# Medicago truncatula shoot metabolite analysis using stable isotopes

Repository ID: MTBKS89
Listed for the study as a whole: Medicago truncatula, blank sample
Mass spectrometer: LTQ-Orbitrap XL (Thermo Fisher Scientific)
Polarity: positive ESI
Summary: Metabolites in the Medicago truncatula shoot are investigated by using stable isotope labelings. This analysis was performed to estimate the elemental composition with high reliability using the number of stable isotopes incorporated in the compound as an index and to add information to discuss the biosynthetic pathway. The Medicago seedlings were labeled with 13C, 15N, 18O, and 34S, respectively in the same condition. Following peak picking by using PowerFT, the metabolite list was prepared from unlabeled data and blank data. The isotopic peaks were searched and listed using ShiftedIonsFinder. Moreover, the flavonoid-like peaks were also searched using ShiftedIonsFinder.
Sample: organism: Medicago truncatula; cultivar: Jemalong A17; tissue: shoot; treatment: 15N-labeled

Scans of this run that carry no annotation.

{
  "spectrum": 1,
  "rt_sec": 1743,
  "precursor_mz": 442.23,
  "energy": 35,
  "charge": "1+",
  "peaks": [[176.84, 25], [177.79, 24], [181.24, 5], [193.25, 8], [201.17, 7], [248.87, 29], [250.03, 12], [255.15, 9], [275.35, 6], [276.15, 10], [294.35, 10], [295.31, 7], [301.36, 5], [311.13, 7], [317.90, 9], [319.24, 17], [327.18, 7], [328.99, 6], [331.20, 6], [333.27, 5], [335.70, 8], [350.98, 23], [352.05, 38], [368.37, 8], [369.34, 30], [370.11, 11], [380.34, 10], [383.17, 5], [385.49, 8], [397.18, 23], [399.25, 20], [407.45, 7], [408.53, 6], [411.14, 82], [425.26, 100], [437.02, 8]]
}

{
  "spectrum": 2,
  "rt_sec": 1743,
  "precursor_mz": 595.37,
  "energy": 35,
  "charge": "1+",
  "peaks": [[293.19, 11], [310.91, 8], [311.66, 4], [329.13, 3], [335.21, 3], [347.12, 14], [387.07, 3], [402.16, 6], [428.63, 4], [437.44, 3], [449.03, 6], [451.25, 5], [455.70, 9], [457.42, 3], [463.27, 5], [493.56, 6], [504.85, 5], [509.02, 3], [520.01, 4], [523.34, 7], [533.46, 12], [537.60, 8], [541.24, 10], [546.47, 4], [551.30, 17], [554.56, 3], [558.43, 12], [559.13, 100], [563.23, 16], [564.37, 4], [570.54, 6], [575.53, 4], [576.68, 69], [577.32, 55], [578.88, 5], [580.51, 9]]
}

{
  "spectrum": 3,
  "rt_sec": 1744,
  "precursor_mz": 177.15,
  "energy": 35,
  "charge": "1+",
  "peaks": [[71.14, 4], [75.93, 3], [80.86, 4], [84.97, 4], [89.08, 6], [93.08, 5], [95.02, 9], [97.04, 3], [104.98, 3], [107.17, 9], [109.06, 5], [116.98, 8], [119.10, 18], [119.92, 4], [121.07, 22], [131.02, 41], [132.16, 7], [133.02, 18], [134.33, 5], [135.06, 28], [136.11, 15], [136.93, 4], [141.14, 5], [145.08, 53], [147.04, 5], [148.51, 11], [149.21, 67], [155.08, 4], [156.54, 9], [159.14, 100], [160.08, 32], [162.32, 3], [165.26, 5], [168.05, 7], [173.88, 3], [177.10, 6]]
}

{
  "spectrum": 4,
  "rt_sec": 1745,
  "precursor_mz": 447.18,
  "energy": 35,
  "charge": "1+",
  "peaks": [[212.98, 8], [214.14, 5], [287.13, 7], [297.82, 2], [315.25, 18], [316.17, 30], [345.22, 4], [359.29, 20], [389.21, 100]]
}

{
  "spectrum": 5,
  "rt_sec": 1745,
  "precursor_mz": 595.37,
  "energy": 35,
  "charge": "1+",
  "peaks": [[283.46, 5], [289.62, 4], [293.16, 8], [311.04, 6], [347.23, 3], [363.51, 3], [393.16, 3], [405.11, 5], [415.36, 3], [423.31, 4], [438.36, 4], [440.22, 3], [446.96, 4], [452.34, 3], [461.18, 5], [467.59, 4], [483.44, 5], [505.35, 4], [507.51, 4], [514.95, 3], [533.21, 5], [535.11, 4], [537.12, 7], [540.34, 5], [541.11, 4], [549.57, 8], [551.32, 25], [552.40, 6], [557.88, 3], [559.00, 100], [563.10, 14], [564.37, 6], [567.38, 6], [571.58, 4], [577.03, 98], [585.88, 4]]
}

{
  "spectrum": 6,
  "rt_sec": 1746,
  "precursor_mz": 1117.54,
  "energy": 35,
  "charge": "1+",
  "peaks": [[344.92, 6], [379.47, 7], [436.97, 12], [455.41, 10], [483.19, 9], [553.07, 7], [555.43, 6], [567.28, 10], [579.55, 7], [612.48, 15], [613.45, 62], [617.31, 11], [631.12, 100], [648.86, 7], [708.72, 14], [715.44, 13], [743.10, 11], [761.15, 70], [778.92, 21], [779.55, 30], [818.48, 19], [828.75, 8], [833.62, 12], [890.82, 9], [919.08, 32], [937.07, 16], [959.46, 7], [1029.14, 11], [1031.11, 11], [1033.73, 6], [1071.71, 23], [1073.60, 30], [1084.37, 8], [1089.80, 29], [1099.03, 13], [1099.71, 9]]
}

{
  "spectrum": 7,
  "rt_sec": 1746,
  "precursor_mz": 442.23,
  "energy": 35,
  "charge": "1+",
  "peaks": [[176.90, 44], [178.12, 20], [195.12, 11], [201.15, 10], [213.23, 12], [230.61, 11], [237.21, 10], [247.08, 14], [248.29, 13], [249.13, 37], [250.06, 42], [255.23, 16], [266.05, 9], [276.07, 12], [277.04, 20], [281.27, 13], [295.17, 12], [311.23, 18], [317.12, 13], [319.00, 15], [339.25, 16], [343.02, 9], [345.09, 10], [351.00, 25], [352.06, 68], [355.24, 20], [362.08, 16], [368.99, 37], [369.84, 32], [385.37, 17], [397.32, 33], [399.30, 37], [401.17, 11], [411.26, 64], [424.61, 49], [425.46, 100]]
}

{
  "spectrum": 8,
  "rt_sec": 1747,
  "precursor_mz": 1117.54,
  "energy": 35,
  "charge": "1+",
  "peaks": [[391.37, 13], [409.35, 22], [437.45, 69], [447.13, 9], [455.31, 66], [464.61, 11], [465.24, 9], [468.99, 7], [473.39, 7], [482.97, 15], [567.35, 47], [585.30, 14], [595.23, 17], [612.75, 20], [613.40, 90], [630.41, 11], [631.17, 93], [641.21, 30], [648.87, 19], [696.95, 10], [715.19, 29], [725.34, 13], [732.95, 11], [743.19, 51], [761.12, 100], [779.09, 68], [811.11, 14], [872.93, 6], [890.43, 6], [891.13, 27], [901.28, 17], [908.90, 6], [919.10, 38], [936.64, 11], [937.28, 16], [954.94, 42]]
}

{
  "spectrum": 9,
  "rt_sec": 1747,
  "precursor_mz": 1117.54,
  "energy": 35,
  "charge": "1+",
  "peaks": [[437.36, 54], [467.69, 22], [567.27, 41], [586.58, 10], [595.48, 21], [613.35, 41], [614.58, 95], [624.36, 16], [631.25, 18], [631.93, 21], [633.00, 29], [641.05, 27], [644.16, 29], [659.65, 37], [734.37, 15], [751.19, 19], [762.03, 18], [762.65, 28], [765.12, 27], [778.20, 9], [780.34, 13], [792.34, 30], [812.54, 54], [840.86, 100], [869.65, 22], [870.60, 9], [891.44, 15], [901.73, 11], [909.47, 60], [942.41, 14], [1057.49, 21], [1073.24, 31], [1074.78, 36], [1086.15, 44], [1086.76, 17], [1100.25, 46]]
}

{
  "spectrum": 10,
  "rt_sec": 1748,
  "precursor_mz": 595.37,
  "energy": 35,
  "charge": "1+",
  "peaks": [[195.09, 9], [255.26, 8], [293.24, 11], [310.89, 11], [331.36, 6], [344.52, 7], [345.80, 9], [347.32, 10], [370.51, 6], [397.37, 7], [419.29, 6], [434.58, 8], [445.47, 7], [449.04, 6], [471.37, 11], [484.21, 17], [491.16, 12], [493.41, 7], [523.30, 7], [527.18, 6], [529.77, 11], [535.34, 6], [541.07, 19], [543.82, 10], [551.43, 67], [558.84, 85], [563.27, 24], [564.14, 7], [564.91, 10], [567.65, 18], [570.73, 7], [576.57, 57], [577.26, 100], [579.43, 6], [583.88, 8], [584.88, 13]]
}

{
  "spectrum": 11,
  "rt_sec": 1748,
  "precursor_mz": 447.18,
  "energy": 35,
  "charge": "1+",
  "peaks": [[212.43, 2], [213.04, 11], [214.13, 14], [271.17, 4], [287.14, 13], [315.34, 20], [316.15, 30], [345.24, 9], [359.21, 22], [389.22, 100], [403.30, 4], [429.07, 6], [438.07, 3]]
}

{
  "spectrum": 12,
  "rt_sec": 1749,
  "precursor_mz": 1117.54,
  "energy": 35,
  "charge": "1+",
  "peaks": [[365.22, 5], [391.42, 9], [409.40, 20], [437.34, 70], [447.18, 9], [455.25, 69], [465.08, 24], [472.91, 11], [482.95, 14], [567.32, 44], [585.17, 13], [595.39, 21], [613.22, 100], [630.42, 21], [631.17, 84], [641.32, 24], [649.01, 14], [697.19, 11], [707.24, 5], [715.12, 32], [725.33, 17], [733.06, 16], [743.15, 62], [761.09, 98], [778.98, 71], [811.13, 8], [883.32, 5], [890.43, 6], [891.11, 34], [901.13, 15], [909.12, 8], [919.10, 26], [936.51, 7], [937.16, 42], [954.49, 9], [955.12, 36]]
}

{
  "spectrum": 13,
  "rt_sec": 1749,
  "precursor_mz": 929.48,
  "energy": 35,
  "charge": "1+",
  "peaks": [[269.42, 9], [304.49, 12], [404.42, 11], [422.98, 13], [495.68, 9], [501.37, 9], [527.72, 21], [549.00, 7], [577.35, 25], [583.38, 8], [610.46, 15], [617.58, 7], [675.48, 17], [687.55, 14], [703.67, 18], [723.47, 10], [725.39, 13], [731.77, 9], [740.13, 11], [747.60, 8], [750.73, 9], [767.43, 17], [782.44, 17], [792.17, 21], [793.15, 9], [853.27, 9], [861.46, 7], [874.48, 12], [878.72, 25], [884.55, 13], [885.28, 100], [892.93, 11], [893.73, 18], [897.35, 7], [899.79, 10], [911.51, 25]]
}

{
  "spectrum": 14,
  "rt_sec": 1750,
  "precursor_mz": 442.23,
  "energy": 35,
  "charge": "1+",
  "peaks": [[143.10, 4], [176.29, 8], [176.95, 28], [194.96, 5], [201.07, 12], [231.01, 15], [247.05, 15], [248.54, 21], [249.16, 37], [264.82, 4], [265.54, 4], [275.20, 9], [276.06, 27], [281.23, 6], [294.18, 12], [299.06, 5], [304.99, 5], [311.18, 5], [316.39, 9], [317.13, 28], [333.05, 9], [334.20, 4], [335.02, 4], [349.87, 6], [350.96, 100], [354.32, 9], [368.45, 14], [369.11, 43], [395.41, 11], [396.35, 4], [397.35, 4], [410.34, 8], [421.26, 5], [423.36, 17], [424.52, 51], [432.83, 7]]
}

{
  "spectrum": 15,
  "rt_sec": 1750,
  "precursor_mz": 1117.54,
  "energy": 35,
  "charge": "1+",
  "peaks": [[437.30, 25], [455.13, 51], [465.09, 13], [568.26, 42], [595.06, 13], [614.17, 14], [619.41, 19], [631.74, 39], [655.48, 21], [667.55, 21], [673.28, 16], [678.42, 13], [693.06, 16], [714.98, 34], [762.17, 17], [779.03, 14], [780.49, 27], [790.46, 23], [831.71, 17], [841.02, 28], [852.38, 15], [855.63, 17], [884.42, 30], [919.66, 40], [955.76, 65], [975.51, 14], [1033.78, 12], [1056.60, 24], [1072.52, 15], [1073.74, 24], [1074.53, 38], [1084.61, 28], [1086.01, 48], [1090.51, 59], [1104.00, 100], [1117.88, 28]]
}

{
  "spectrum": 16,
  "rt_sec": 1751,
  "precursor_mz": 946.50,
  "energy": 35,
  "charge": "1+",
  "peaks": [[283.10, 36], [393.37, 28], [433.15, 22], [455.41, 41], [456.50, 34], [457.27, 89], [473.28, 100], [571.61, 24], [634.63, 38], [635.26, 44], [640.48, 20], [718.36, 24], [721.39, 27], [731.17, 38], [769.20, 19], [770.21, 42], [780.46, 24], [784.48, 22], [796.42, 34], [829.24, 18], [839.63, 22], [847.12, 24], [858.30, 25], [860.70, 23], [865.36, 43], [882.69, 28], [890.60, 18], [891.35, 20], [893.40, 51], [901.46, 70], [902.38, 48], [903.12, 24], [909.87, 47], [915.30, 18], [927.54, 84], [928.66, 47]]
}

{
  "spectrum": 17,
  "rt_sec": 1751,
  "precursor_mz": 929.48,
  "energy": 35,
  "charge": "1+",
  "peaks": [[427.03, 22], [437.25, 15], [438.41, 12], [455.32, 88], [456.72, 61], [457.41, 46], [473.12, 100], [587.45, 18], [605.07, 17], [614.15, 49], [632.01, 15], [634.54, 20], [635.22, 58], [650.01, 24], [680.76, 16], [689.58, 15], [749.31, 14], [759.49, 16], [766.70, 65], [781.00, 12], [796.18, 18], [797.05, 14], [798.56, 14], [883.05, 38], [883.85, 21], [884.86, 22], [885.74, 45], [886.53, 15], [892.98, 35], [897.54, 16], [898.40, 14], [909.02, 16], [909.82, 66], [910.64, 68], [911.37, 39], [912.30, 22]]
}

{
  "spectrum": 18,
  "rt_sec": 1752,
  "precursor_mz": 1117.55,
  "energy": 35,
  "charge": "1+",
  "peaks": [[393.42, 6], [437.36, 10], [449.60, 5], [454.13, 4], [454.93, 5], [455.59, 10], [465.19, 27], [483.08, 30], [609.85, 8], [613.22, 22], [615.27, 13], [631.02, 100], [641.42, 5], [643.20, 13], [649.05, 11], [705.49, 21], [715.40, 9], [725.46, 4], [743.44, 34], [753.68, 9], [760.76, 11], [851.05, 10], [902.49, 14], [904.27, 5], [921.53, 14], [923.06, 16], [925.58, 26], [931.34, 21], [936.72, 23], [954.55, 8], [973.53, 11], [1029.23, 16], [1072.55, 10], [1073.52, 20], [1098.35, 17], [1099.39, 35]]
}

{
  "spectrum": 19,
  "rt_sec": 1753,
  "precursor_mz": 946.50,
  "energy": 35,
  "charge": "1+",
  "peaks": [[353.38, 36], [373.72, 30], [455.32, 16], [456.53, 9], [457.61, 15], [472.93, 25], [499.00, 26], [515.35, 28], [571.56, 36], [586.33, 19], [599.41, 15], [608.39, 15], [634.99, 31], [639.13, 14], [662.20, 31], [674.49, 23], [680.31, 18], [698.57, 12], [739.49, 33], [748.78, 53], [749.43, 41], [767.06, 62], [770.09, 17], [796.67, 14], [811.18, 17], [814.01, 10], [858.81, 15], [878.17, 13], [883.26, 19], [885.50, 46], [899.85, 42], [902.34, 34], [909.57, 12], [914.10, 100], [914.87, 20], [928.58, 80]]
}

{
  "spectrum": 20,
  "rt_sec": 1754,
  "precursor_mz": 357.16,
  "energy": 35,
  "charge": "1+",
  "peaks": [[235.04, 100], [253.06, 34], [321.06, 3], [338.35, 4], [339.08, 15]]
}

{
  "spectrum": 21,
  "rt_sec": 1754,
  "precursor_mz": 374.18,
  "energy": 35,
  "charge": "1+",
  "peaks": [[235.06, 29], [253.11, 13], [338.89, 9], [357.00, 100], [358.29, 5]]
}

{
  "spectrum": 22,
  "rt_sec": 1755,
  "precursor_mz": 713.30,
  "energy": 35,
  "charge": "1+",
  "peaks": [[465.40, 2], [531.72, 3], [533.31, 5], [555.35, 7], [556.32, 5], [557.42, 6], [587.96, 5], [589.34, 33], [600.48, 3], [648.10, 7], [649.18, 18], [651.55, 3], [663.23, 3], [666.84, 3], [667.74, 2], [668.46, 20], [669.40, 7], [680.15, 43], [681.17, 100], [694.72, 5], [695.44, 8], [703.49, 2]]
}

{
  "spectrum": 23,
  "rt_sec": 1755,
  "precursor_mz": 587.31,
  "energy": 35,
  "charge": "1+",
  "peaks": [[247.23, 6], [289.08, 5], [290.28, 9], [303.34, 15], [307.24, 7], [320.57, 5], [321.34, 29], [338.93, 15], [371.33, 8], [375.29, 6], [402.38, 5], [403.38, 5], [407.18, 8], [409.12, 5], [419.35, 28], [421.48, 10], [437.28, 33], [438.90, 5], [447.00, 6], [455.32, 11], [465.30, 23], [483.24, 70], [485.52, 7], [501.24, 24], [505.37, 7], [521.65, 11], [523.30, 6], [527.41, 9], [541.20, 15], [542.66, 6], [543.41, 17], [551.16, 26], [555.28, 20], [569.04, 100], [571.51, 5], [578.92, 9]]
}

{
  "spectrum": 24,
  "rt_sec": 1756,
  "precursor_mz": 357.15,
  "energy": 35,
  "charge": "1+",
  "peaks": [[207.16, 2], [235.04, 100], [253.04, 34], [320.96, 2], [337.88, 2], [338.98, 16]]
}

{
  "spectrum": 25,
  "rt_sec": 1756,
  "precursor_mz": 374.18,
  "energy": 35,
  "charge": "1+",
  "peaks": [[235.05, 30], [253.05, 12], [338.86, 9], [356.97, 100], [358.30, 4]]
}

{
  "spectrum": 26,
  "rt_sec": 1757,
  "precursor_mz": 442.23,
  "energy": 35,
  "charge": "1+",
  "peaks": [[159.02, 5], [176.76, 64], [183.04, 3], [201.11, 10], [231.14, 12], [247.07, 18], [249.04, 48], [265.12, 9], [266.23, 9], [275.05, 8], [275.99, 18], [291.14, 5], [293.92, 10], [299.15, 5], [316.97, 20], [333.07, 4], [334.24, 4], [335.17, 4], [338.17, 5], [350.43, 6], [351.04, 56], [353.91, 6], [356.20, 5], [368.29, 28], [368.98, 100], [376.41, 5], [379.31, 4], [396.37, 4], [397.25, 4], [406.28, 6], [414.32, 4], [418.47, 4], [420.97, 3], [423.24, 27], [424.35, 100], [424.98, 27]]
}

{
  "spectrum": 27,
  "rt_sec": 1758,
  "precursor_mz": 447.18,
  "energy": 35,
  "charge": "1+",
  "peaks": [[212.00, 32], [214.07, 2], [287.15, 2], [315.22, 12], [315.98, 16], [333.23, 4], [345.23, 8], [359.20, 17], [389.22, 100], [415.28, 3]]
}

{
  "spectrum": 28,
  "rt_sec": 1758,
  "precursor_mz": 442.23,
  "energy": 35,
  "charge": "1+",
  "peaks": [[175.51, 2], [176.86, 70], [231.02, 5], [247.09, 6], [248.52, 5], [249.14, 16], [265.22, 3], [266.72, 3], [275.96, 4], [317.01, 3], [335.00, 3], [351.11, 17], [368.84, 100], [375.47, 2], [395.33, 5], [397.38, 2], [405.42, 2], [421.59, 2], [422.33, 3], [423.42, 17], [424.64, 83]]
}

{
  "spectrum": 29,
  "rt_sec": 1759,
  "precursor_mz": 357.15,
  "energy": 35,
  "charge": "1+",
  "peaks": [[207.22, 3], [217.05, 2], [235.02, 100], [252.98, 32], [321.04, 3], [338.34, 4], [339.08, 17]]
}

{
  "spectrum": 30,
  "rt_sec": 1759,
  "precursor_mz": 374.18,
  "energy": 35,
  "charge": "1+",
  "peaks": [[235.02, 29], [253.18, 11], [338.59, 5], [339.25, 4], [356.98, 100], [358.29, 7]]
}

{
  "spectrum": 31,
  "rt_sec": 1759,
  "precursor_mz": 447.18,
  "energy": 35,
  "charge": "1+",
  "peaks": [[212.00, 33], [214.12, 2], [315.24, 16], [316.03, 13], [333.11, 3], [345.36, 8], [359.22, 18], [389.24, 100], [415.27, 2]]
}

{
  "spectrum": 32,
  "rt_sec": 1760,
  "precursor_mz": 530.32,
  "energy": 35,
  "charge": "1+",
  "peaks": [[159.06, 9], [163.00, 10], [193.10, 3], [198.01, 13], [199.13, 6], [215.19, 4], [216.92, 17], [222.22, 5], [222.99, 8], [232.27, 4], [233.12, 22], [236.97, 5], [240.47, 6], [241.15, 14], [250.05, 13], [251.05, 3], [258.36, 9], [258.96, 50], [261.16, 8], [276.05, 5], [276.98, 23], [291.13, 25], [294.27, 9], [295.11, 100], [311.11, 21], [328.12, 7], [363.89, 16], [382.13, 6], [398.11, 4], [422.97, 23], [442.10, 12], [469.24, 4], [485.15, 4], [498.14, 5], [512.20, 8], [513.26, 3]]
}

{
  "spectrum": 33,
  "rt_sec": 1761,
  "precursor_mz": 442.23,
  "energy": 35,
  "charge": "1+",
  "peaks": [[175.50, 4], [176.93, 74], [231.13, 6], [237.26, 2], [247.09, 7], [249.08, 17], [265.27, 3], [266.38, 2], [293.37, 3], [317.20, 4], [334.81, 3], [350.52, 3], [351.16, 17], [367.25, 3], [368.40, 23], [369.04, 83], [372.29, 2], [389.07, 3], [395.34, 4], [396.35, 2], [397.33, 5], [399.43, 3], [405.71, 2], [409.19, 3], [420.92, 3], [422.54, 11], [423.45, 20], [424.53, 100]]
}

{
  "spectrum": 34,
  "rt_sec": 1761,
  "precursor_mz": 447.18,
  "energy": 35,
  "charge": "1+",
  "peaks": [[212.04, 33], [287.23, 2], [315.17, 16], [315.99, 15], [333.22, 4], [345.33, 8], [359.18, 19], [389.22, 100]]
}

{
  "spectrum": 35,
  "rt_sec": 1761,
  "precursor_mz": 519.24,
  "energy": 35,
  "peaks": [[433.36, 5], [475.35, 100]]
}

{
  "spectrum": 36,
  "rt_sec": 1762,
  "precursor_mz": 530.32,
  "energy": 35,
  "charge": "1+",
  "peaks": [[158.91, 9], [163.06, 10], [197.97, 10], [199.01, 4], [215.93, 5], [217.11, 13], [222.25, 5], [222.95, 9], [233.17, 19], [237.27, 6], [241.03, 23], [250.28, 7], [258.98, 49], [261.03, 6], [273.16, 5], [276.96, 21], [289.09, 3], [291.21, 24], [293.44, 3], [294.89, 100], [311.02, 27], [325.22, 4], [328.13, 5], [363.43, 6], [364.14, 6], [398.38, 3], [422.28, 6], [422.99, 16], [442.19, 16], [467.00, 4], [469.35, 3], [486.31, 3], [495.39, 3], [498.21, 6], [512.35, 11], [513.33, 8]]
}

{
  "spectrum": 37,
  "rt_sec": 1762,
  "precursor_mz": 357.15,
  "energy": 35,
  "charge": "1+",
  "peaks": [[207.20, 3], [235.04, 100], [252.99, 36], [321.11, 5], [338.62, 14], [339.25, 32]]
}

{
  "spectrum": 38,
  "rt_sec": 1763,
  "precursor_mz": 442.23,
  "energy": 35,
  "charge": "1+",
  "peaks": [[176.13, 6], [176.89, 69], [191.24, 4], [192.30, 4], [201.14, 3], [219.27, 3], [230.94, 7], [247.10, 10], [249.02, 34], [267.08, 4], [276.14, 4], [293.92, 4], [305.00, 3], [316.85, 7], [333.12, 4], [351.05, 23], [354.16, 4], [368.14, 10], [368.86, 100], [379.08, 3], [381.42, 4], [383.23, 5], [388.80, 4], [394.33, 5], [395.34, 5], [396.34, 4], [397.29, 7], [399.43, 5], [400.43, 3], [407.24, 3], [409.41, 4], [411.38, 3], [421.27, 4], [422.58, 13], [423.59, 43], [424.72, 87]]
}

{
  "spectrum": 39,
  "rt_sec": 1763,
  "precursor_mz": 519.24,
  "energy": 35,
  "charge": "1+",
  "peaks": [[433.36, 5], [475.33, 100]]
}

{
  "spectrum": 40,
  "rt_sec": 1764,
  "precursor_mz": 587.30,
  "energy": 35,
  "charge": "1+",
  "peaks": [[187.23, 17], [199.01, 7], [201.17, 14], [207.12, 10], [213.26, 7], [231.00, 9], [233.19, 7], [241.46, 9], [247.25, 8], [285.29, 9], [319.27, 8], [321.07, 8], [339.10, 21], [353.28, 8], [393.30, 14], [403.49, 8], [419.34, 26], [421.43, 94], [425.28, 7], [437.45, 21], [447.54, 8], [465.22, 100], [483.21, 80], [489.33, 8], [501.27, 27], [525.30, 20], [527.40, 9], [537.24, 7], [541.22, 15], [542.65, 9], [543.33, 26], [551.21, 12], [555.19, 11], [568.75, 51], [569.37, 70], [571.71, 7]]
}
